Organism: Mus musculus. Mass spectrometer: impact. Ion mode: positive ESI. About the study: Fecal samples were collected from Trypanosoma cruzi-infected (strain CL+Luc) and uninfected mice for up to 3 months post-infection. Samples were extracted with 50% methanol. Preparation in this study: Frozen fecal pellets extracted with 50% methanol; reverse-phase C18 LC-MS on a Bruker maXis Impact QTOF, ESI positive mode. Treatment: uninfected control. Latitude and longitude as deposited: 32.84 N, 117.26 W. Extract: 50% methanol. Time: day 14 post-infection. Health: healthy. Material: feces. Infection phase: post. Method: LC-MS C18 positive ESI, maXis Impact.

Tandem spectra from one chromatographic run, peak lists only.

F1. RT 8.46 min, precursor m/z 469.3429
187.0411 : 100 / 188.0439 : 13 / 205.0505 : 5 / 319.2622 : 4

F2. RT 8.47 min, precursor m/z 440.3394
158.0376 : 100 / 305.2823 : 79 / 165.0958 : 61 / 179.0754 : 61 / 176.0489 : 38

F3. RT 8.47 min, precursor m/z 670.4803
117.0958 : 100 / 175.1361 : 71 / 108.0900 : 68 / 87.0489 : 68 / 99.0849 : 50 / 115.0802 : 45 / 157.1253 : 44 / 137.1124 : 40 / 668.4947 : 40 / 667.4872 : 33 / 641.4388 : 31 / 81.0356 : 30 / 133.0908 : 26 / 389.2572 : 19 / 641.9388 : 18 / 233.1764 : 18 / 447.2940 : 17 / 291.2118 : 17 / 447.2602 : 16 / 177.1156 : 16 / 331.1910 : 16 / 134.0922 : 15 / 634.4308 : 14 / 100.0873 : 14 / 103.0416 : 14 / 186.1270 : 14 / 563.3399 : 13 / 429.2906 : 12

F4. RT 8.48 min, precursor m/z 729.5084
306.2822 : 100 / 117.0953 : 36 / 175.1374 : 22 / 157.1267 : 21 / 233.1803 : 19 / 115.0791 : 16 / 307.2845 : 15 / 131.0748 : 15 / 87.0492 : 13 / 108.0923 : 13 / 291.2226 : 11 / 447.2950 : 10 / 389.2495 : 10 / 186.1271 : 10 / 99.0843 : 10 / 563.3763 : 10 / 166.1311 : 10 / 137.1086 : 8 / 692.4418 : 7 / 313.1977 : 7 / 331.2114 : 7 / 133.0872 : 7 / 727.4589 : 6 / 449.2708 : 6 / 565.3557 : 6 / 81.0356 : 6 / 695.4238 : 6 / 679.4522 : 6

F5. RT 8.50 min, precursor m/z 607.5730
369.3543 : 100 / 370.3578 : 24 / 243.2156 : 15 / 149.1367 : 14 / 257.2290 : 14 / 285.2627 : 14 / 135.1218 : 14 / 121.1058 : 13 / 163.1534 : 12 / 217.2002 : 12 / 161.1363 : 10 / 179.1820 : 10 / 205.1988 : 9 / 175.1370 : 9 / 203.1839 : 9 / 117.0966 : 8 / 137.1366 : 8 / 389.2526 : 8 / 189.1677 : 8 / 259.2438 : 8 / 109.1061 : 8 / 461.2721 : 7 / 219.2125 : 7 / 95.0890 : 6 / 229.1976 : 6 / 215.1818 : 5 / 107.0905 : 5 / 387.3633 : 5

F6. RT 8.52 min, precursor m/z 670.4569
117.0962 : 100 / 641.4339 : 72 / 175.1371 : 51 / 641.9431 : 41 / 642.4418 : 39 / 157.1247 : 32 / 563.3403 : 29 / 389.2503 : 28 / 117.0593 : 27 / 132.1053 : 25 / 447.2596 : 25 / 186.1289 : 25 / 99.0855 : 24 / 331.2115 : 22 / 331.1733 : 22 / 115.0794 : 21 / 505.3043 : 21 / 477.3029 : 19 / 593.3798 : 19 / 157.1086 : 19 / 233.1813 : 19 / 505.3365 : 16 / 371.2436 : 16

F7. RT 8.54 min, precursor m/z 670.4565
641.4396 : 100 / 117.0943 : 69 / 641.9396 : 66 / 175.1355 : 62 / 447.2584 : 61 / 389.2183 : 58 / 610.0720 : 55 / 115.0802 : 44 / 233.1759 : 44 / 389.2539 : 41 / 642.4540 : 41 / 447.2929 : 41 / 650.4245 : 41 / 99.0856 : 36 / 331.2103 : 33 / 157.1257 : 32 / 313.2039 : 32 / 133.0892 : 32 / 621.3813 : 31 / 108.0910 : 30 / 505.2997 : 29 / 650.0915 : 27 / 610.4091 : 26 / 157.1098 : 26 / 132.1060 : 25 / 81.0356 : 24 / 667.4853 : 24 / 563.3414 : 24

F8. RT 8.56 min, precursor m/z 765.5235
117.0951 : 100 / 108.0897 : 57 / 175.1370 : 53 / 233.1788 : 50 / 157.1271 : 46 / 99.0854 : 39 / 115.0787 : 32 / 763.5538 : 32 / 447.2920 : 27 / 87.0493 : 24 / 736.9986 : 24 / 157.1098 : 23 / 521.2953 : 23 / 389.2519 : 23 / 166.1323 : 22 / 753.4690 : 19 / 405.2143 : 19 / 505.3369 : 19 / 137.1121 : 17 / 371.2462 : 17 / 103.0448 : 17 / 186.1293 : 16 / 579.3398 : 14 / 695.4202 : 14 / 215.1499 : 13 / 463.2477 : 13 / 313.2020 : 13 / 637.3745 : 13

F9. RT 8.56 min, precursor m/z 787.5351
117.0957 : 100 / 175.1366 : 86 / 108.0913 : 42 / 157.1253 : 42 / 233.1800 : 40 / 99.0856 : 34 / 447.2957 : 30 / 115.0807 : 30 / 505.3396 : 29 / 389.2536 : 26 / 87.0502 : 25 / 186.1282 : 23 / 133.0913 : 21 / 739.4415 : 21 / 681.3995 : 20 / 244.1689 : 19 / 390.2529 : 18 / 103.0432 : 16 / 291.2167 : 16 / 313.1984 : 15 / 331.2112 : 15 / 785.5196 : 15 / 537.3240 : 13 / 623.3560 : 13 / 507.2888 : 13 / 448.3020 : 12 / 176.1400 : 12 / 653.4142 : 12

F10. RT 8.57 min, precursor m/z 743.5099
117.0956 : 100 / 175.1365 : 87 / 108.0907 : 60 / 87.0490 : 57 / 99.0850 : 47 / 233.1774 : 46 / 157.1259 : 44 / 186.1295 : 36 / 115.0791 : 34 / 419.2264 : 28 / 389.2510 : 27 / 137.1112 : 26 / 447.2942 : 25 / 505.3365 : 25 / 103.0444 : 25 / 709.4342 : 24 / 593.3522 : 23 / 477.2689 : 22 / 714.4860 : 20 / 361.1834 : 18 / 157.1067 : 18 / 651.3962 : 17 / 331.2185 : 16 / 313.2012 : 16 / 166.1305 : 15 / 741.5313 : 15 / 371.2426 : 14 / 133.0892 : 13

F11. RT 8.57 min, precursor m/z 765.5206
175.1371 : 100 / 117.0959 : 82 / 233.1785 : 52 / 389.2530 : 42 / 447.2931 : 34 / 186.1293 : 34 / 637.3785 : 32 / 115.0790 : 32 / 157.1098 : 31 / 331.2134 : 31 / 99.0854 : 28 / 763.5422 : 28 / 157.1247 : 27 / 108.0908 : 27 / 579.3400 : 23 / 103.0440 : 22 / 695.4254 : 21 / 87.0492 : 20 / 313.2018 : 20 / 381.1724 : 18 / 753.4626 : 18 / 131.0744 : 18 / 505.3325 : 18 / 463.2519 : 17 / 215.1477 : 17 / 563.3792 : 15 / 737.5007 : 15 / 291.2260 : 15

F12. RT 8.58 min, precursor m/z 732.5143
117.0953 : 100 / 175.1368 : 89 / 306.2834 : 65 / 709.4354 : 64 / 651.3941 : 64 / 419.2288 : 53 / 477.2726 : 52 / 729.4854 : 51 / 157.1253 : 50 / 593.3527 : 48 / 535.3112 : 47 / 99.0853 : 44 / 361.1861 : 42 / 233.1777 : 42 / 115.0790 : 41 / 205.1113 : 40 / 729.9841 : 40 / 103.0435 : 37 / 147.0697 : 30 / 594.3570 : 30 / 87.0491 : 30 / 710.4434 : 28 / 108.0895 : 28 / 157.1066 : 27 / 447.2925 : 25 / 728.9742 : 25 / 730.4794 : 24 / 505.3330 : 21

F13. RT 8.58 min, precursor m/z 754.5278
117.0949 : 100 / 175.1368 : 89 / 751.4776 : 73 / 233.1782 : 70 / 695.4246 : 65 / 637.3776 : 61 / 103.0441 : 57 / 405.2122 : 51 / 463.2498 : 49 / 157.1266 : 49 / 752.4861 : 48 / 521.2958 : 47 / 579.3293 : 41 / 751.9973 : 40 / 425.3449 : 38 / 347.1698 : 37 / 115.0803 : 36 / 99.0853 : 30 / 87.0484 : 29 / 580.3455 : 29 / 133.0909 : 24 / 186.1290 : 24 / 389.2520 : 24 / 108.0903 : 23 / 447.2973 : 23 / 638.3862 : 22 / 721.4711 : 21 / 505.3369 : 20

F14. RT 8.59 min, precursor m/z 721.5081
117.0958 : 100 / 175.1364 : 90 / 108.0900 : 77 / 157.1262 : 55 / 233.1792 : 53 / 137.1112 : 50 / 87.0480 : 42 / 115.0795 : 34 / 99.0840 : 29 / 719.5217 : 24 / 389.2552 : 19 / 607.3676 : 19 / 491.2826 : 18 / 718.4500 : 18 / 166.1331 : 18 / 719.4705 : 17 / 665.4083 : 16 / 447.2973 : 15 / 549.3218 : 15 / 186.1291 : 13 / 103.0433 : 12 / 158.1293 : 12 / 291.2147 : 12 / 375.2052 : 11 / 425.3175 : 11 / 367.2714 : 10 / 195.1517 : 9 / 131.0729 : 9

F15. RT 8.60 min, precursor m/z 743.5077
117.0959 : 100 / 175.1367 : 69 / 87.0492 : 52 / 447.2943 : 52 / 157.1257 : 46 / 137.1113 : 40 / 186.1279 : 39 / 115.0799 : 38 / 108.0907 : 38 / 233.1782 : 37 / 99.0863 : 35 / 331.2121 : 32 / 535.3109 : 30 / 419.2268 : 29 / 389.2514 : 28 / 651.3979 : 27 / 103.0437 : 26 / 709.4376 : 26 / 714.4843 : 22 / 593.3488 : 22 / 291.2197 : 21 / 505.3393 : 21 / 371.2436 : 20 / 477.2745 : 18 / 166.1323 : 18 / 361.1876 : 18 / 563.3754 : 18 / 313.2005 : 17

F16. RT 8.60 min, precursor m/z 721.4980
117.0953 : 100 / 175.1367 : 87 / 108.0904 : 72 / 157.1264 : 48 / 115.0796 : 43 / 87.0494 : 41 / 99.0856 : 40 / 233.1787 : 38 / 103.0444 : 30 / 719.5295 : 26 / 607.3696 : 24 / 718.4546 : 22 / 137.1122 : 22 / 665.4074 : 20 / 166.1311 : 18 / 433.2450 : 17 / 692.4727 : 16 / 375.2023 : 15 / 186.1281 : 15 / 549.3288 : 15 / 447.2968 : 15 / 505.3405 : 14 / 491.2848 : 14 / 389.2515 : 13 / 331.2129 : 12 / 313.2039 : 11 / 692.9707 : 11 / 718.7868 : 11

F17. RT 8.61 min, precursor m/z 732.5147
117.0957 : 100 / 175.1367 : 90 / 729.4717 : 82 / 306.2834 : 73 / 651.3913 : 64 / 709.4354 : 62 / 593.3502 : 61 / 477.2703 : 58 / 103.0441 : 53 / 419.2263 : 51 / 115.0802 : 46 / 99.0858 : 45 / 157.1267 : 44 / 535.3116 : 41 / 728.8046 : 38 / 87.0496 : 37 / 729.9819 : 36 / 728.9686 : 36 / 361.1850 : 36 / 389.2552 : 36 / 108.0899 : 33 / 233.1779 : 33 / 729.1396 : 32 / 730.4902 : 29 / 205.1102 : 27 / 147.0690 : 27 / 447.2969 : 26 / 505.3336 : 21

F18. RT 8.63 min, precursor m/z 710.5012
433.2419 : 100 / 117.0956 : 93 / 665.4131 : 93 / 607.3712 : 89 / 175.1371 : 82 / 549.3229 : 80 / 103.0439 : 75 / 375.2002 : 67 / 491.2852 : 67 / 707.4680 : 60 / 99.0849 : 54 / 115.0791 : 46 / 708.4516 : 44 / 157.1268 : 41 / 161.0842 : 39 / 666.4143 : 36 / 87.0494 : 33 / 317.1576 : 32 / 707.9771 : 30 / 550.3293 : 28 / 233.1778 : 28 / 654.0935 : 26 / 492.2859 : 24 / 608.3708 : 23 / 108.0910 : 22 / 389.2503 : 22 / 434.2422 : 19 / 133.0894 : 18

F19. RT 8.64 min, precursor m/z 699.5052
117.0959 : 100 / 87.0493 : 83 / 108.0910 : 83 / 175.1370 : 69 / 99.0854 : 50 / 115.0819 : 45 / 157.1258 : 43 / 233.1814 : 40 / 137.1100 : 35 / 639.4293 : 34 / 133.0898 : 27 / 697.4316 : 21 / 306.2831 : 20 / 118.0994 : 19 / 696.4692 : 19 / 639.7666 : 19 / 447.2985 : 17 / 166.1310 : 17 / 131.0761 : 17 / 132.1104 : 16 / 697.0809 : 15 / 505.3103 : 15 / 117.0613 : 14 / 609.3774 : 14 / 640.1042 : 14 / 158.1320 : 13 / 89.0662 : 13 / 670.4576 : 12

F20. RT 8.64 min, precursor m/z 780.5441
175.1370 : 100 / 117.0951 : 80 / 133.0892 : 38 / 115.0805 : 37 / 108.0902 : 32 / 157.1259 : 32 / 99.0857 : 32 / 233.1777 : 30 / 389.2512 : 27 / 131.0760 : 27 / 777.5400 : 24 / 551.3497 : 24 / 725.4661 : 22 / 505.3335 : 20 / 87.0490 : 20 / 693.9926 : 19 / 777.4969 : 19 / 186.1296 : 17 / 563.3792 : 17 / 777.0008 : 17 / 667.4208 : 16 / 447.2969 : 15 / 609.3817 : 15 / 81.0366 : 14 / 729.0002 : 14 / 159.1426 : 14 / 166.1322 : 12 / 177.1178 : 11

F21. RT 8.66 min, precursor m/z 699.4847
117.0951 : 100 / 175.1354 : 72 / 115.0793 : 66 / 108.0905 : 64 / 157.1269 : 53 / 87.0490 : 52 / 233.1787 : 46 / 99.0844 : 39 / 186.1273 : 34 / 133.0905 : 34 / 670.4622 : 31 / 697.4275 : 31 / 447.2963 : 30 / 670.9664 : 29 / 306.2848 : 26 / 389.2537 : 22 / 505.3169 : 21 / 435.2653 : 20 / 621.3970 : 20 / 137.1126 : 20 / 132.1065 : 20 / 447.2593 : 20 / 639.7677 : 19 / 679.4240 : 19 / 166.0924 : 17 / 639.4123 : 17 / 177.1160 : 17 / 371.2357 : 16

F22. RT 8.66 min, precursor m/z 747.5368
743.9882 : 100 / 745.1817 : 98 / 744.4880 : 92 / 744.8472 : 86 / 745.5157 : 80 / 744.9933 : 39 / 117.0957 : 39 / 745.8504 : 33 / 175.1368 : 28 / 157.1272 : 17 / 743.4925 : 17 / 507.3207 : 12 / 623.3947 : 12 / 447.2935 : 12 / 233.1791 : 12 / 565.3603 : 12 / 108.0894 : 11 / 333.1899 : 11 / 739.4860 : 10 / 186.1275 : 10 / 681.4451 : 9 / 115.0797 : 9 / 177.1173 : 9 / 505.3341 : 8 / 389.2534 : 8 / 714.9867 : 8 / 391.2311 : 8 / 331.2116 : 7

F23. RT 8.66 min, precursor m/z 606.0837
369.3562 : 100 / 117.0951 : 95 / 389.2520 : 63 / 385.3473 : 54 / 603.4189 : 54 / 175.1364 : 44 / 603.3796 : 40 / 597.3450 : 40 / 447.2927 : 39 / 505.3362 : 33 / 313.1996 : 30 / 177.1173 : 29 / 481.2642 : 28 / 403.3588 : 28 / 133.0896 : 26 / 233.1809 : 26 / 539.3063 : 25 / 99.0868 : 25 / 331.2094 : 25 / 115.0798 : 23 / 189.1703 : 23 / 157.1267 : 22 / 367.3362 : 22 / 157.1062 : 21 / 163.1515 : 20 / 553.3182 : 20 / 161.1360 : 20 / 604.4020 : 19

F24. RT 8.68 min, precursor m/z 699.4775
117.0952 : 100 / 175.1379 : 69 / 670.9639 : 58 / 670.4586 : 54 / 447.2862 : 45 / 697.4235 : 45 / 447.2599 : 44 / 233.1786 : 38 / 87.0495 : 36 / 621.3874 : 35 / 157.1251 : 33 / 505.3049 : 32 / 563.3452 : 32 / 108.0906 : 31 / 99.0851 : 31 / 115.0794 : 31 / 186.1269 : 30 / 389.2165 : 28 / 389.2480 : 27 / 679.4195 : 24 / 697.7515 : 24 / 117.0594 : 24 / 671.4572 : 24 / 697.0857 : 22 / 331.1735 : 21 / 313.1975 : 20 / 419.2551 : 20 / 535.3487 : 19

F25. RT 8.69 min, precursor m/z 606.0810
117.0962 : 100 / 447.2971 : 94 / 175.1370 : 80 / 115.0805 : 78 / 603.4136 : 75 / 313.2022 : 71 / 389.2501 : 66 / 89.0660 : 65 / 505.3368 : 63 / 133.0882 : 56 / 481.2651 : 55 / 99.0846 : 49 / 604.3916 : 49 / 437.2323 : 47 / 87.0485 : 45 / 331.2097 : 44 / 491.3032 : 44 / 563.3765 : 44 / 539.3032 : 41 / 604.0495 : 40 / 462.2843 : 37 / 433.7731 : 34 / 520.3306 : 32 / 145.0917 : 31 / 495.2832 : 28

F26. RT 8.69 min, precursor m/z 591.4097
117.0953 : 100 / 175.1369 : 84 / 99.0857 : 76 / 447.2932 : 75 / 505.3423 : 71 / 108.0905 : 63 / 87.0502 : 61 / 437.2368 : 60 / 133.0913 : 59 / 589.0316 : 56 / 553.3181 : 54 / 389.2510 : 52 / 233.1781 : 47 / 495.2819 : 46 / 313.2030 : 42 / 157.1281 : 40 / 177.1182 : 38 / 563.3786 : 38 / 589.3875 : 37 / 331.2130 : 36 / 589.4443 : 36 / 371.2341 : 34 / 589.7092 : 34 / 589.6825 : 33 / 588.6993 : 33 / 389.2244 : 32

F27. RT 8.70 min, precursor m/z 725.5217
721.9758 : 100 / 722.4804 : 66 / 117.0958 : 39 / 175.1366 : 30 / 722.9781 : 28 / 723.4731 : 18 / 108.0906 : 15 / 87.0505 : 14 / 695.4508 : 14 / 233.1789 : 14 / 99.0847 : 14 / 157.1280 : 14 / 579.3703 : 13 / 115.0802 : 12 / 389.2531 : 12 / 463.2933 : 11 / 721.4776 : 11 / 637.4111 : 9 / 447.2908 : 9 / 133.0881 : 8 / 521.3277 : 8 / 191.1318 : 7 / 313.2005 : 6 / 347.2043 : 6 / 668.7728 : 6 / 131.0746 : 6 / 137.1119 : 6 / 118.0945 : 5

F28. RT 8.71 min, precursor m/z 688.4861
117.0962 : 100 / 685.1136 : 99 / 117.0589 : 74 / 447.2620 : 69 / 679.4282 : 66 / 621.3855 : 64 / 684.7811 : 63 / 685.4513 : 63 / 563.3423 : 61 / 389.2173 : 59 / 175.1368 : 58 / 505.3001 : 52 / 175.1023 : 38 / 108.0911 : 35 / 87.0492 : 31 / 157.1265 : 30 / 99.0842 : 29 / 622.3890 : 27 / 115.0788 : 25 / 669.7725 : 25 / 669.4327 : 24 / 357.2800 : 23 / 685.7845 : 23 / 448.2669 : 22 / 564.3426 : 19 / 371.2109 : 18 / 685.9608 : 17 / 390.2206 : 17

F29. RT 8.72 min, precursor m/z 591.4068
447.2970 : 100 / 117.0954 : 99 / 175.1370 : 67 / 389.2554 : 49 / 115.0812 : 45 / 505.3354 : 44 / 589.3832 : 42 / 89.0649 : 41 / 331.2097 : 38 / 279.2351 : 37 / 589.6949 : 36 / 177.1157 : 33 / 87.0498 : 32 / 99.0850 : 31 / 553.3194 : 30 / 567.3337 : 28 / 469.2901 : 27 / 233.1776 : 27 / 157.1115 : 26 / 313.2002 : 26 / 498.3134 : 25 / 495.2860 : 25 / 133.0916 : 24 / 393.2105 : 22 / 509.2996 : 21 / 437.2408 : 20 / 469.7938 : 20

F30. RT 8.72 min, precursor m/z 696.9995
693.4736 : 100 / 670.4610 : 60 / 117.0975 : 58 / 693.9766 : 54 / 175.1370 : 43 / 389.2241 : 36 / 233.1800 : 35 / 99.0861 : 35 / 115.0782 : 34 / 447.2574 : 33 / 670.9590 : 30 / 563.3467 : 29 / 117.0591 : 27 / 505.3347 : 21 / 621.3967 : 20 / 131.0746 : 20 / 447.2911 : 20 / 639.4257 : 19 / 157.1231 : 18 / 331.1825 : 18 / 108.0919 : 17 / 692.9664 : 16 / 81.0359 : 16 / 694.4573 : 16 / 639.7706 : 15 / 694.1102 : 15 / 133.0893 : 14 / 679.4299 : 13

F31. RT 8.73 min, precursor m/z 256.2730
238.2581 : 100 / 84.0860 : 81 / 70.0681 : 58 / 83.0914 : 47 / 69.0765 : 42 / 67.0589 : 39 / 210.2268 : 28 / 98.1045 : 27 / 97.1071 : 26

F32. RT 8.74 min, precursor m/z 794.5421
117.0954 : 100 / 175.1371 : 78 / 233.1776 : 44 / 157.1263 : 42 / 108.0908 : 36 / 99.0858 : 35 / 447.2958 : 33 / 792.1804 : 32 / 791.5187 : 32 / 791.8496 : 29 / 137.1110 : 27 / 87.0491 : 27 / 753.4626 : 25 / 157.1071 : 22 / 521.2942 : 22 / 695.4261 : 22 / 103.0428 : 22 / 637.3773 : 21 / 389.2531 : 21 / 186.1277 : 21 / 579.3354 : 20 / 792.5276 : 20 / 371.2390 : 20 / 313.2020 : 19 / 505.3358 : 18 / 563.3799 : 17 / 291.2191 : 17 / 679.4606 : 17

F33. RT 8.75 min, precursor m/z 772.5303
175.1371 : 100 / 117.0953 : 84 / 233.1770 : 55 / 157.1254 : 50 / 108.0913 : 48 / 87.0485 : 39 / 115.0807 : 36 / 99.0848 : 36 / 447.2968 : 29 / 767.4750 : 29 / 389.2545 : 27 / 103.0436 : 25 / 419.2259 : 24 / 535.3080 : 24 / 593.3528 : 23 / 361.1858 : 22 / 186.1284 : 21 / 651.3976 : 21 / 137.1115 : 21 / 159.1440 : 18 / 291.2218 : 17 / 709.4373 : 17 / 477.2663 : 15 / 744.0038 : 15 / 770.5065 : 15 / 505.3385 : 13 / 743.5056 : 12 / 244.1704 : 12

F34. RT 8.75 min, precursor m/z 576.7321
117.0953 : 100 / 389.2513 : 78 / 447.2889 : 78 / 313.2022 : 72 / 567.3386 : 69 / 393.2083 : 68 / 133.0896 : 59 / 505.3332 : 55 / 103.0456 : 52 / 87.0480 : 51 / 157.1274 : 50 / 175.1370 : 50 / 573.4130 : 49 / 574.4016 : 42 / 509.2971 : 42 / 115.0792 : 40 / 331.2086 : 40 / 451.2582 : 39 / 390.2565 : 37 / 59.0564 : 37 / 574.3682 : 35 / 144.0799 : 35 / 233.1810 : 34 / 108.0902 : 33 / 568.3320 : 32

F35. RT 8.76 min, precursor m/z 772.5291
117.0953 : 100 / 175.1369 : 93 / 99.0847 : 60 / 108.0904 : 60 / 157.1266 : 59 / 447.2947 : 55 / 87.0495 : 54 / 115.0794 : 50 / 233.1791 : 48 / 767.4757 : 41 / 186.1279 : 35 / 505.3349 : 31 / 593.3612 : 27 / 103.0439 : 26 / 709.4373 : 26 / 743.5089 : 26 / 419.2270 : 25 / 651.3941 : 25 / 477.2683 : 25 / 389.2516 : 25 / 535.3135 : 22 / 361.1862 : 21 / 137.1111 : 21 / 563.3796 : 20 / 769.4747 : 19 / 331.2119 : 18 / 133.0881 : 17 / 81.0361 : 16

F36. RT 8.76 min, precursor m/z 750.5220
747.8218 : 100 / 747.4874 : 92 / 748.1526 : 72 / 117.0961 : 49 / 175.1367 : 46 / 748.4879 : 34 / 108.0902 : 31 / 157.1270 : 30 / 115.0802 : 26 / 233.1760 : 23 / 87.0490 : 22 / 99.0849 : 21 / 103.0423 : 14 / 748.8226 : 12 / 166.1321 : 12 / 186.1275 : 11 / 447.2921 : 9 / 177.1203 : 9 / 505.3334 : 9 / 309.2321 : 9 / 137.1114 : 8 / 375.2050 : 8 / 491.2823 : 8 / 133.0904 : 7 / 389.2538 : 7 / 665.4109 : 6 / 607.3687 : 6 / 176.1411 : 6

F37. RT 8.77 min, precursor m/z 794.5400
117.0953 : 100 / 175.1363 : 65 / 447.2975 : 50 / 157.1253 : 49 / 99.0858 : 35 / 389.2516 : 33 / 233.1806 : 28 / 87.0488 : 27 / 186.1277 : 26 / 753.4624 : 26 / 505.3372 : 24 / 115.0793 : 24 / 108.0897 : 22 / 791.8453 : 22 / 791.5134 : 20 / 621.4250 : 20 / 667.4213 : 19 / 159.1412 : 17 / 103.0446 : 17 / 637.3743 : 16 / 291.2133 : 16 / 792.1949 : 15 / 435.2611 : 15 / 493.3001 : 15 / 81.0364 : 15 / 695.4377 : 14 / 463.2557 : 14 / 137.1103 : 13

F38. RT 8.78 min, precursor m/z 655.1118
117.0955 : 100 / 389.2531 : 71 / 653.3927 : 65 / 175.1373 : 60 / 133.0890 : 59 / 653.0603 : 56 / 177.1150 : 54 / 505.3353 : 53 / 595.3961 : 46 / 233.1787 : 44 / 99.0850 : 44 / 595.7386 : 43 / 87.0492 : 41 / 108.0896 : 39 / 313.2022 : 38 / 157.1271 : 37 / 621.4261 : 33 / 447.2906 : 33 / 600.4033 : 33 / 115.0788 : 29 / 600.0710 : 27 / 371.2428 : 27 / 89.0672 : 27 / 463.2906 : 26 / 137.1123 : 26 / 331.2108 : 25 / 639.3909 : 24 / 395.2509 : 23

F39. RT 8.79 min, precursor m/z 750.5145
747.8211 : 100 / 747.4866 : 95 / 748.1564 : 76 / 748.4888 : 38 / 175.1370 : 26 / 117.0949 : 24 / 748.8233 : 16 / 389.2529 : 13 / 108.0907 : 12 / 115.0794 : 12 / 99.0849 : 12 / 157.1256 : 12 / 233.1808 : 11 / 665.4096 : 10 / 87.0501 : 10 / 103.0433 : 8 / 447.2956 : 8 / 433.2468 : 8 / 186.1276 : 7 / 607.3636 : 7 / 721.4967 : 7 / 375.2027 : 7 / 549.3268 : 6 / 721.9962 : 6 / 137.1106 : 6 / 491.2874 : 6 / 723.4501 : 6 / 313.2031 : 5

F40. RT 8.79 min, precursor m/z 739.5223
117.0952 : 100 / 736.4917 : 84 / 175.1358 : 68 / 737.4994 : 67 / 433.2408 : 67 / 103.0436 : 66 / 723.4508 : 62 / 736.9985 : 61 / 665.4063 : 61 / 491.2863 : 59 / 375.2043 : 55 / 607.3666 : 51 / 438.2907 : 50 / 389.2533 : 47 / 496.3304 : 47 / 447.2920 : 44 / 549.3267 : 43 / 467.3115 : 41 / 233.1788 : 40 / 99.0851 : 39 / 409.2708 : 39 / 157.1264 : 37 / 554.3780 : 33 / 186.1289 : 32 / 496.8327 : 29 / 380.2499 : 29 / 161.0846 : 28 / 87.0490 : 28

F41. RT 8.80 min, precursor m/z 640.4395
117.0947 : 100 / 133.0900 : 57 / 115.0793 : 53 / 637.4045 : 48 / 177.1158 : 43 / 175.1341 : 41 / 447.2936 : 41 / 87.0501 : 40 / 349.1853 : 34 / 389.2511 : 33 / 638.3913 : 33 / 157.1289 : 32 / 505.3397 : 29 / 638.0686 : 25 / 525.2969 : 22 / 108.0914 : 21 / 561.3568 : 21 / 233.1783 : 21 / 537.3326 : 20 / 579.3688 : 20 / 347.2052 : 20 / 637.7300 : 19 / 509.2963 : 18 / 166.0940 : 18 / 583.3367 : 17

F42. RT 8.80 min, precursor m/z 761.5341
759.5245 : 100 / 759.8592 : 92 / 758.5004 : 88 / 757.9852 : 62 / 759.0001 : 55 / 117.0959 : 53 / 175.1367 : 48 / 233.1783 : 41 / 157.1274 : 34 / 115.0806 : 34 / 651.3945 : 30 / 593.3509 : 28 / 709.4279 : 27 / 477.2694 : 27 / 361.1823 : 25 / 535.3075 : 24 / 419.2287 : 24 / 87.0489 : 22 / 103.0441 : 21 / 147.0690 : 21 / 108.0931 : 19 / 447.2924 : 17 / 99.0851 : 16 / 205.1104 : 16 / 710.4486 : 13 / 389.2505 : 12 / 303.1438 : 12 / 721.9760 : 11

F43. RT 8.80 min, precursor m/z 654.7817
117.0949 : 100 / 175.1362 : 62 / 653.0555 : 55 / 447.2944 : 54 / 389.2493 : 41 / 505.3387 : 36 / 133.0900 : 35 / 87.0490 : 35 / 115.0803 : 32 / 621.4165 : 31 / 177.1160 : 29 / 233.1804 : 27 / 563.3710 : 25 / 371.2395 : 25 / 99.0850 : 24 / 157.1269 : 23 / 313.2032 : 22 / 564.3513 : 22 / 144.0824 : 21 / 652.7446 : 21 / 89.0654 : 20 / 569.3153 : 20 / 641.3708 : 18 / 595.3958 : 17 / 331.2085 : 17 / 525.2913 : 16 / 583.3356 : 16 / 593.3683 : 16

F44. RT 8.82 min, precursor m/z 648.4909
117.0952 : 100 / 175.1369 : 63 / 108.0906 : 56 / 157.1267 : 52 / 87.0491 : 51 / 645.0801 : 48 / 115.0797 : 41 / 233.1792 : 37 / 447.2957 : 34 / 99.0859 : 33 / 645.4185 : 30 / 137.1111 : 29 / 389.2533 : 29 / 505.3359 : 25 / 645.7449 : 22 / 133.0892 : 21 / 641.3693 : 20 / 625.7444 : 18 / 367.2745 : 17 / 89.0635 : 15 / 626.0799 : 15 / 331.2117 : 15 / 563.3745 : 14 / 645.4686 : 14 / 59.0559 : 13 / 313.2021 : 13 / 583.3293 : 13 / 525.2883 : 12

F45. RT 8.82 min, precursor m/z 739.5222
117.0950 : 100 / 736.4965 : 90 / 175.1370 : 68 / 438.2900 : 58 / 737.4980 : 56 / 736.9954 : 54 / 491.2839 : 52 / 665.4081 : 52 / 723.4474 : 52 / 467.3096 : 51 / 607.3660 : 49 / 496.3320 : 48 / 115.0803 : 47 / 103.0441 : 47 / 447.2935 : 47 / 525.3502 : 43 / 433.2430 : 43 / 389.2542 : 42 / 99.0842 : 41 / 375.1991 : 40 / 549.3214 : 40 / 467.8110 : 40 / 563.3792 : 40 / 380.2509 : 39 / 409.2671 : 38 / 505.3365 : 38 / 157.1246 : 38 / 438.7919 : 36

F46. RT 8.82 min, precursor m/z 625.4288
622.0292 : 100 / 623.0333 : 25 / 540.0100 : 10 / 558.0185 : 4 / 117.0952 : 4 / 477.9881 : 4

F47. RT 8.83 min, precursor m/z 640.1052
117.0954 : 100 / 389.2513 : 84 / 447.2953 : 66 / 175.1367 : 64 / 638.3784 : 52 / 108.0895 : 50 / 637.3992 : 45 / 87.0498 : 42 / 115.0789 : 39 / 331.2134 : 38 / 133.0893 : 38 / 157.1282 : 37 / 505.3307 : 36 / 89.0648 : 36 / 177.1142 : 36 / 638.0668 : 32 / 397.2338 : 30 / 563.3732 : 29 / 313.2018 : 28 / 233.1780 : 27 / 621.4218 : 26 / 597.3553 : 25 / 166.0962 : 25 / 371.2385 : 24 / 390.2591 : 22 / 99.0846 : 21 / 637.7338 : 21 / 539.3015 : 20

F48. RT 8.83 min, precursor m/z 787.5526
117.0952 : 100 / 175.1369 : 72 / 233.1786 : 42 / 115.0793 : 33 / 99.0851 : 29 / 157.1256 : 29 / 137.1106 : 25 / 108.0910 : 25 / 87.0492 : 24 / 133.0894 : 22 / 505.3342 : 22 / 447.2927 : 22 / 681.4374 : 20 / 389.2493 : 19 / 732.8181 : 19 / 739.4860 : 18 / 784.5082 : 18 / 186.1286 : 17 / 623.4024 : 17 / 391.2321 : 16 / 89.0666 : 16 / 733.1481 : 16 / 507.3125 : 14 / 291.2199 : 14 / 176.1397 : 14 / 131.0758 : 13 / 331.2096 : 13 / 482.3160 : 12

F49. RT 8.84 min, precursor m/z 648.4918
117.0954 : 100 / 175.1371 : 77 / 87.0491 : 60 / 108.0907 : 56 / 157.1266 : 52 / 115.0801 : 48 / 233.1802 : 38 / 99.0855 : 35 / 645.0743 : 29 / 645.4137 : 29 / 137.1109 : 26 / 101.1020 : 24 / 625.7381 : 23 / 389.2536 : 23 / 645.7415 : 18 / 626.0872 : 17 / 645.4716 : 16 / 447.2947 : 16 / 79.0707 : 14 / 133.0911 : 14 / 505.3318 : 14 / 166.0937 : 13 / 583.3242 : 13 / 563.3799 : 13 / 625.4160 : 12 / 89.0646 : 11 / 166.1330 : 11 / 59.0556 : 11

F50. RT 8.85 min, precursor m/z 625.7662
623.0328 : 100 / 622.0307 : 94 / 117.0958 : 19 / 624.0365 : 17 / 540.0069 : 17 / 175.1364 : 15 / 133.0906 : 14 / 447.2943 : 13 / 389.2524 : 12 / 505.3384 : 9 / 89.0653 : 9 / 623.4065 : 9 / 597.3500 : 9 / 87.0492 : 8 / 177.1180 : 8 / 611.3644 : 8 / 622.7145 : 8 / 541.0025 : 8 / 481.2648 : 7 / 157.1262 : 7 / 413.9815 : 7 / 331.2103 : 7 / 233.1776 : 7 / 621.4240 : 6 / 108.0901 : 6 / 623.7364 : 6 / 157.1089 : 6 / 115.0795 : 6

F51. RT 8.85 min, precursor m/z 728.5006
117.0946 : 100 / 175.1368 : 58 / 108.0901 : 47 / 233.1773 : 46 / 447.2967 : 44 / 115.0812 : 42 / 157.1264 : 41 / 186.1271 : 37 / 389.2542 : 37 / 505.3351 : 35 / 99.0842 : 33 / 87.0494 : 29 / 137.1115 : 28 / 699.4763 : 27 / 621.3873 : 27 / 166.1322 : 25 / 703.7924 : 23 / 331.2138 : 21 / 699.9772 : 20 / 703.4589 : 20 / 704.1276 : 20 / 563.3434 : 19 / 447.2644 : 19 / 195.1523 : 19 / 679.4662 : 18 / 429.2798 : 17 / 389.2228 : 16 / 700.4879 : 16
